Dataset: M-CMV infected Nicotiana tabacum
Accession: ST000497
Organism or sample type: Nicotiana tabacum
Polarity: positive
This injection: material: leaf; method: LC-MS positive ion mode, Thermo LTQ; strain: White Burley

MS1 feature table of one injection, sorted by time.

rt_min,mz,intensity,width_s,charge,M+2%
4.56,825.7,1.5e4,3,-,-
4.57,454.4,3.0e4,2,-,-
4.57,583.3,2.2e4,2,1,-
4.57,522.3,2.2e4,3,-,-
4.57,707.9,2.0e4,3,-,-
4.57,588.4,1.5e4,3,-,-
4.57,462.2,1.3e4,3,-,-
4.57,453.4,4.6e4,2,-,-
4.57,507.5,2.1e4,5,-,-
4.57,669.5,1.9e4,4,-,-
4.57,143.1,1.8e4,30,-,-
4.57,904.3,1.8e4,8,-,-
4.57,461.3,1.4e4,3,-,-
4.58,377.3,3.5e4,2,-,-
4.58,214.2,3.3e4,3,-,-
4.58,101.0,2.4e4,69,-,-
4.58,290.3,2.3e4,2,-,-
4.58,378.4,1.8e4,2,-,-
4.58,669.7,1.7e4,3,-,-
4.58,688.4,1.6e4,2,1,-
4.58,734.6,1.4e4,8,-,-
4.58,410.3,1.4e4,2,-,-
4.59,236.1,2.3e4,5,-,-
4.59,311.3,1.4e4,6,-,-
4.59,312.3,1.4e4,2,-,-
4.59,397.3,1.3e4,4,-,-
4.59,507.3,1.3e4,6,-,-
4.59,293.3,3.4e4,2,-,-
4.59,541.5,1.3e4,3,-,-
4.60,288.1,4.6e4,2,-,-
4.60,295.6,3.6e4,3,-,-
4.60,261.3,2.8e4,2,-,-
4.60,846.7,1.6e4,3,-,-
4.60,663.4,1.4e4,3,-,-
4.61,827.5,4.1e4,2,1,-
4.61,804.7,3.5e4,3,-,-
4.61,296.0,3.5e4,3,-,-
4.61,504.1,3.2e4,2,-,-
4.61,761.4,3.1e4,4,1,-
4.61,442.1,2.2e4,2,-,-
